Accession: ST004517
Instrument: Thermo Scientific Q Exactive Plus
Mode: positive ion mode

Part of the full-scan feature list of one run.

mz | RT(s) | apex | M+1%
617.3872 | 684 | 7.7e5 | -
606.3501 | 684 | 7.5e5 | 93
665.3875 | 684 | 6.2e5 | -
626.3916 | 684 | 5.7e5 | -
488.7962 | 684 | 5.3e5 | -
555.0862 | 685 | 1.4e6 | -
607.3122 | 685 | 1.3e6 | 39
643.3595 | 685 | 8.6e5 | 52
719.0933 | 685 | 8.3e5 | 120
679.7267 | 685 | 6.6e5 | 112
500.3045 | 685 | 5.3e5 | -
546.5725 | 685 | 4.7e5 | -
527.0529 | 685 | 4.7e5 | -
469.1104 | 686 | 3.6e6 | 23
566.0926 | 686 | 1.8e6 | 40
565.8418 | 686 | 1.7e6 | 69
554.8354 | 686 | 1.4e6 | -
394.2259 | 686 | 1.4e6 | 20
237.0757 | 686 | 1.1e6 | -
500.0539 | 686 | 9.9e5 | -
511.0600 | 686 | 9.2e5 | -
733.7687 | 686 | 8.9e5 | 98
635.7006 | 686 | 8.5e5 | 99
510.8092 | 686 | 8.1e5 | -
548.8146 | 686 | 7.7e5 | -
621.0252 | 686 | 7.6e5 | -
553.3217 | 686 | 6.6e5 | -
385.0914 | 686 | 6.1e5 | -
355.2632 | 686 | 6.0e5 | -
550.8293 | 686 | 5.9e5 | -
553.0715 | 686 | 5.8e5 | -
694.4016 | 686 | 5.8e5 | 102
709.0772 | 686 | 5.7e5 | -
561.5849 | 686 | 5.5e5 | -
549.0659 | 686 | 5.5e5 | -
557.5795 | 686 | 5.5e5 | -
557.3282 | 686 | 5.0e5 | -
577.0991 | 686 | 1.6e6 | 45
576.8481 | 686 | 1.4e6 | -
522.0664 | 686 | 1.2e6 | -
521.8157 | 686 | 1.1e6 | 60
650.3756 | 686 | 8.9e5 | 74
572.8427 | 686 | 6.8e5 | -
748.4440 | 686 | 6.6e5 | 126
572.5916 | 686 | 6.5e5 | 43
564.3293 | 686 | 6.1e5 | -
560.0726 | 686 | 6.0e5 | -
568.5861 | 686 | 5.9e5 | 35
763.1196 | 686 | 5.7e5 | 107
564.0787 | 686 | 5.6e5 | 83
559.8213 | 686 | 5.0e5 | 76
599.1121 | 687 | 2.0e6 | -
588.1056 | 687 | 1.7e6 | -
598.8611 | 687 | 1.6e6 | 77
587.8547 | 687 | 1.5e6 | 86
533.0729 | 687 | 1.2e6 | -
532.8221 | 687 | 1.1e6 | 65
665.0510 | 687 | 8.3e5 | 17
586.3425 | 687 | 7.2e5 | -
575.0856 | 687 | 6.9e5 | -
687.3854 | 687 | 6.9e5 | 53
571.0793 | 687 | 6.3e5 | -
570.8277 | 687 | 6.0e5 | 78
588.6073 | 687 | 5.9e5 | -
594.6046 | 687 | 5.5e5 | -
520.3032 | 687 | 5.2e5 | -
524.3085 | 687 | 5.0e5 | 50
723.7530 | 687 | 5.0e5 | 97
610.1186 | 688 | 1.8e6 | -
609.8677 | 688 | 1.6e6 | 77
543.8285 | 688 | 1.5e6 | 67
544.0793 | 688 | 1.5e6 | -
185.1536 | 688 | 1.3e6 | -
167.1431 | 688 | 9.5e5 | -
259.0966 | 688 | 9.4e5 | -
593.0920 | 688 | 7.2e5 | -
597.3484 | 688 | 7.1e5 | -
594.8560 | 688 | 6.4e5 | -
599.6135 | 688 | 6.1e5 | -
539.8230 | 688 | 6.0e5 | 35
582.0856 | 688 | 5.7e5 | -
597.5997 | 688 | 5.6e5 | -
610.6202 | 688 | 5.5e5 | -
592.8411 | 688 | 5.2e5 | 57
586.0912 | 688 | 5.0e5 | 88
526.8015 | 688 | 4.8e5 | 46
535.5661 | 688 | 4.7e5 | -
539.5716 | 688 | 4.7e5 | -
597.0978 | 688 | 4.7e5 | -
632.1315 | 689 | 1.6e6 | -
621.1251 | 689 | 1.6e6 | -
620.8742 | 689 | 1.4e6 | -
631.8806 | 689 | 1.2e6 | 90
555.3367 | 689 | 9.8e5 | -
561.8359 | 689 | 6.6e5 | -
525.5612 | 689 | 6.5e5 | -
632.6330 | 689 | 5.8e5 | -
621.6267 | 689 | 5.8e5 | -
615.1052 | 689 | 5.7e5 | -
542.3165 | 689 | 5.6e5 | -
604.0989 | 689 | 5.6e5 | -
605.8617 | 689 | 5.5e5 | -
538.0591 | 689 | 5.1e5 | -
623.6183 | 689 | 4.9e5 | -
608.1045 | 689 | 4.8e5 | 84
525.3100 | 689 | 4.8e5 | -
555.5874 | 689 | 4.7e5 | -
627.8740 | 689 | 4.7e5 | 45
616.8689 | 689 | 4.7e5 | -
643.1383 | 690 | 1.2e6 | -
654.1449 | 690 | 1.2e6 | 42
653.8941 | 690 | 9.9e5 | 93
642.8874 | 690 | 9.8e5 | 98
547.5743 | 690 | 7.5e5 | -
536.5676 | 690 | 6.9e5 | -
536.3158 | 690 | 6.0e5 | 76
547.3235 | 690 | 5.5e5 | 70
508.1812 | 690 | 1.9e6 | -
513.1366 | 690 | 1.6e6 | 23
491.1546 | 690 | 1.6e6 | -
665.1514 | 690 | 1.4e6 | 43
664.9005 | 690 | 9.1e5 | 90
580.3418 | 690 | 7.0e5 | 57
558.3300 | 690 | 6.6e5 | 58
558.5810 | 690 | 6.4e5 | -
624.6201 | 690 | 6.2e5 | -
613.6138 | 690 | 5.6e5 | -
416.2466 | 691 | 1.5e6 | 21
676.1577 | 691 | 9.9e5 | 44
675.9069 | 691 | 8.6e5 | 109
698.1710 | 691 | 7.8e5 | -
569.5876 | 691 | 7.6e5 | -
686.9136 | 691 | 7.5e5 | -
440.3218 | 691 | 7.2e5 | 22
569.3367 | 691 | 7.0e5 | 76
580.5941 | 691 | 6.6e5 | -
591.6005 | 691 | 6.2e5 | -
697.9197 | 691 | 5.9e5 | 101
635.6267 | 691 | 4.8e5 | 40
379.2956 | 692 | 2.2e6 | -
602.6073 | 692 | 6.9e5 | -
591.3529 | 692 | 6.6e5 | 70
602.3560 | 692 | 5.9e5 | 23
709.1775 | 692 | 5.6e5 | -
613.3632 | 692 | 5.4e5 | 80
571.1498 | 692 | 5.3e5 | -
720.1841 | 692 | 4.8e5 | 52
537.9797 | 692 | 4.7e5 | -
110.0200 | 693 | 2.6e6 | -
303.1706 | 693 | 8.4e5 | -
544.5333 | 693 | 7.9e5 | -
579.7546 | 693 | 7.7e5 | -
606.3714 | 693 | 7.5e5 | -
588.5594 | 693 | 7.5e5 | -
597.3656 | 693 | 6.5e5 | -
605.9692 | 693 | 6.0e5 | -
597.5655 | 693 | 5.9e5 | -
535.7281 | 693 | 5.9e5 | -
588.7606 | 693 | 5.7e5 | -
553.5395 | 693 | 5.3e5 | -
552.3203 | 693 | 5.1e5 | -
355.2633 | 694 | 2.8e6 | 24
614.9752 | 694 | 7.2e5 | -
570.9493 | 694 | 6.8e5 | -
623.7806 | 694 | 6.1e5 | -
579.9551 | 694 | 5.8e5 | -
562.1440 | 694 | 5.8e5 | -
553.3395 | 694 | 5.4e5 | -
615.1757 | 694 | 5.3e5 | -
562.3462 | 694 | 5.2e5 | -
579.5536 | 694 | 4.8e5 | -
552.2074 | 694 | 1.6e6 | -
557.1626 | 694 | 1.1e6 | -
606.1700 | 694 | 7.9e5 | -
641.3917 | 694 | 6.2e5 | -
614.7747 | 694 | 5.4e5 | -
659.2017 | 694 | 5.4e5 | -
632.7861 | 694 | 5.3e5 | -
650.1962 | 694 | 5.2e5 | -
632.5857 | 694 | 5.1e5 | -
641.5919 | 694 | 4.9e5 | -
419.3157 | 696 | 1.2e6 | -
454.3527 | 696 | 1.1e6 | -
368.1893 | 696 | 8.0e5 | -
401.3052 | 696 | 4.8e5 | -
596.2342 | 698 | 2.1e6 | 26
601.1884 | 698 | 8.4e5 | -
446.1560 | 698 | 7.1e5 | -
437.3265 | 698 | 6.3e5 | -
566.9966 | 698 | 5.3e5 | 66
579.2072 | 698 | 5.2e5 | -
596.6810 | 698 | 4.7e5 | -
426.3215 | 698 | 4.0e6 | 29
391.2844 | 698 | 3.4e6 | 27
355.2633 | 698 | 3.4e6 | 25
260.2587 | 698 | 9.1e5 | -
640.2602 | 701 | 1.1e6 | 32
416.2467 | 701 | 1.5e6 | 24
259.1693 | 701 | 8.3e5 | 27
368.1892 | 702 | 1.3e6 | -
684.2859 | 703 | 2.1e6 | 36
728.3121 | 703 | 2.1e6 | 36
279.1593 | 704 | 7.0e5 | -
772.3377 | 706 | 1.4e6 | 41
698.2657 | 706 | 5.5e5 | 39
451.3417 | 706 | 4.8e5 | -
466.3162 | 706 | 3.8e6 | 27
816.3642 | 706 | 2.7e6 | 47
742.2909 | 706 | 8.7e5 | -
245.1537 | 706 | 7.5e5 | -
450.3183 | 706 | 6.3e5 | -
661.3953 | 706 | 6.3e5 | -
705.4207 | 706 | 5.8e5 | -
617.3681 | 706 | 5.4e5 | -
271.1693 | 706 | 4.9e5 | -
835.5325 | 707 | 4.1e6 | 61
860.3905 | 707 | 2.8e6 | 38
843.3639 | 707 | 5.4e5 | -
591.3537 | 707 | 5.2e5 | -
638.3772 | 707 | 5.1e5 | 69
904.4167 | 708 | 1.9e6 | -
417.1995 | 708 | 7.5e5 | -
786.3171 | 708 | 6.6e5 | -
623.3713 | 708 | 4.8e5 | 48
948.4431 | 709 | 1.3e6 | 50
992.4695 | 709 | 1.2e6 | -
429.2610 | 709 | 1.0e6 | 25
439.2126 | 709 | 1.0e6 | -
830.3435 | 709 | 5.1e5 | -
422.2900 | 710 | 3.0e6 | 28
387.2530 | 710 | 2.4e6 | 25
369.2425 | 710 | 1.3e6 | -
461.2255 | 710 | 1.1e6 | -
1036.4952 | 710 | 6.7e5 | -
510.2381 | 710 | 5.1e5 | 63
571.2910 | 710 | 3.6e6 | 58
549.2776 | 710 | 3.0e6 | 50
483.2384 | 710 | 1.4e6 | -
562.7776 | 710 | 1.1e6 | 51
540.7644 | 710 | 1.0e6 | 58
532.2511 | 710 | 8.3e5 | 54
593.3040 | 711 | 3.1e6 | 67
615.3170 | 711 | 2.8e6 | 59
405.2634 | 711 | 2.4e6 | -
412.2905 | 711 | 2.1e6 | 22
505.2513 | 711 | 1.5e6 | -
584.7907 | 711 | 9.6e5 | -
554.2645 | 711 | 8.0e5 | 58
576.2774 | 711 | 7.3e5 | 51
395.2640 | 711 | 7.0e5 | -
637.3301 | 712 | 2.5e6 | 62
659.3433 | 712 | 2.1e6 | 65
681.3561 | 712 | 1.7e6 | 75
527.2646 | 712 | 1.5e6 | 54
272.1769 | 712 | 1.2e6 | -
606.8036 | 712 | 9.7e5 | 54
628.8171 | 712 | 7.9e5 | 51
598.2907 | 712 | 6.5e5 | 74
650.8304 | 712 | 5.9e5 | 82
672.8434 | 712 | 5.9e5 | 65
620.3035 | 712 | 5.3e5 | 51
518.7513 | 712 | 5.0e5 | -
664.3306 | 712 | 4.7e5 | -
420.2280 | 713 | 1.5e6 | 28
703.3693 | 713 | 1.4e6 | 72
725.3821 | 713 | 1.3e6 | 77
747.3952 | 713 | 1.3e6 | 79
769.4080 | 713 | 9.4e5 | 81
303.1703 | 713 | 5.3e5 | -
490.2281 | 713 | 5.2e5 | -
318.3003 | 713 | 1.6e6 | -
791.4213 | 713 | 7.1e5 | 92
578.2806 | 713 | 6.8e5 | 62
813.4332 | 713 | 6.6e5 | 88
600.2932 | 713 | 6.0e5 | -
835.4474 | 713 | 5.9e5 | -
556.2676 | 713 | 5.5e5 | 63
622.3071 | 713 | 5.2e5 | 76
500.3789 | 714 | 2.8e6 | -
483.3524 | 714 | 1.0e6 | 26
636.3511 | 714 | 8.2e5 | 79
651.0283 | 714 | 7.9e5 | -
665.7042 | 714 | 7.2e5 | -
680.3787 | 714 | 6.7e5 | 87
710.0645 | 714 | 5.7e5 | 70
504.2749 | 714 | 5.7e5 | -
644.3194 | 714 | 5.3e5 | 49
768.7654 | 714 | 4.9e5 | -
592.3258 | 715 | 8.2e5 | 78
562.9765 | 715 | 7.9e5 | 76
607.0026 | 715 | 7.5e5 | 85
518.9500 | 715 | 7.4e5 | -
621.6781 | 715 | 7.1e5 | 112
548.3002 | 715 | 6.6e5 | -
695.0548 | 715 | 5.6e5 | 95
577.6520 | 715 | 5.6e5 | 114
636.1168 | 715 | 5.0e5 | -
647.3739 | 716 | 6.5e5 | -
625.1097 | 716 | 6.2e5 | -
614.1030 | 716 | 5.5e5 | -
514.3582 | 717 | 5.5e5 | -
710.3597 | 717 | 4.6e5 | 53
670.3621 | 717 | 7.4e5 | -
343.2949 | 718 | 2.8e6 | -
746.4285 | 718 | 1.1e6 | -
666.0384 | 718 | 1.1e6 | -
694.3979 | 718 | 8.3e5 | -
652.3664 | 718 | 8.3e5 | -
562.5661 | 718 | 7.6e5 | -
702.4063 | 718 | 7.4e5 | -
600.7967 | 718 | 5.7e5 | -
650.3678 | 718 | 5.5e5 | -
658.3797 | 719 | 1.1e6 | -
650.8696 | 719 | 9.0e5 | -
676.4830 | 719 | 8.6e5 | -
700.4091 | 719 | 7.8e5 | -
313.2370 | 719 | 7.7e5 | -
595.3334 | 719 | 6.4e5 | -
681.3941 | 719 | 6.2e5 | -
656.3567 | 719 | 5.6e5 | -
391.2838 | 720 | 2.6e6 | -
409.2937 | 720 | 2.2e6 | -
97.4248 | 720 | 9.6e5 | -
440.2848 | 720 | 5.7e5 | -
674.7004 | 720 | 5.2e5 | -
775.4433 | 721 | 5.6e5 | -
753.4291 | 721 | 5.1e5 | -
340.2818 | 722 | 2.2e6 | -
338.2167 | 722 | 1.7e6 | -
742.4250 | 722 | 6.9e5 | -
426.3054 | 723 | 1.9e6 | -
221.1535 | 723 | 1.3e6 | -
302.2686 | 723 | 1.0e6 | -
239.1638 | 723 | 9.9e5 | -
485.2672 | 723 | 8.4e5 | -
384.3079 | 723 | 6.9e5 | -
257.1743 | 723 | 5.8e5 | -
676.3876 | 723 | 5.4e5 | -
435.3104 | 723 | 5.3e5 | -
409.2792 | 724 | 5.4e5 | -
457.3237 | 724 | 5.2e5 | -
288.2531 | 724 | 3.9e6 | 17
479.3367 | 724 | 6.8e5 | -
132.1017 | 724 | 5.8e5 | -
456.3678 | 725 | 2.4e6 | 30
403.3203 | 725 | 2.3e6 | 29
135.0803 | 725 | 1.4e6 | -
385.3098 | 725 | 1.3e6 | 31
421.3308 | 725 | 5.1e5 | -
523.3629 | 725 | 4.7e5 | 46
498.3631 | 726 | 9.8e5 | 27
485.2676 | 728 | 2.9e6 | 28
607.3003 | 728 | 5.0e5 | -
410.2744 | 728 | 4.7e5 | 20
295.2269 | 730 | 1.2e6 | -
277.2164 | 730 | 1.0e6 | -
313.2374 | 730 | 6.1e5 | -
370.2047 | 730 | 4.8e5 | -
229.1436 | 731 | 1.1e6 | -
211.1329 | 731 | 9.4e5 | -
193.1223 | 731 | 5.8e5 | -
431.3154 | 731 | 5.5e5 | -
332.3158 | 732 | 2.6e6 | -
296.2582 | 732 | 1.5e6 | -
563.2747 | 732 | 6.3e5 | 45
541.2614 | 732 | 5.8e5 | 36
629.3133 | 732 | 5.2e5 | -
665.3766 | 732 | 4.9e5 | -
815.5654 | 733 | 3.9e6 | 63
90.8411 | 733 | 3.8e6 | -
832.5916 | 733 | 3.0e6 | 58
92.7329 | 733 | 2.8e6 | -
389.2680 | 733 | 2.2e6 | 18
337.2519 | 733 | 1.2e6 | -
418.2117 | 733 | 9.2e5 | -
783.4374 | 733 | 8.9e5 | -
353.2471 | 733 | 8.8e5 | -
466.3159 | 733 | 7.1e5 | -
91.0541 | 733 | 6.1e5 | -
747.4198 | 733 | 5.9e5 | -
105.0696 | 733 | 5.7e5 | -
837.5487 | 733 | 5.6e5 | -
673.3390 | 733 | 4.7e5 | -
468.3313 | 734 | 4.4e6 | 32
329.0652 | 734 | 1.8e6 | -
739.1579 | 734 | 1.4e6 | -
750.1657 | 734 | 1.1e6 | -
97.4242 | 734 | 1.1e6 | -
761.4217 | 734 | 1.0e6 | -
431.2760 | 734 | 9.2e5 | 28
772.1791 | 734 | 8.7e5 | -
772.4296 | 734 | 8.7e5 | -
783.1843 | 734 | 8.6e5 | -
750.4165 | 734 | 7.7e5 | -
794.4417 | 734 | 5.7e5 | -
717.3965 | 735 | 1.0e6 | -
706.1384 | 735 | 9.6e5 | -
695.1320 | 735 | 7.8e5 | -
706.3895 | 735 | 7.8e5 | -
684.3757 | 735 | 6.9e5 | -
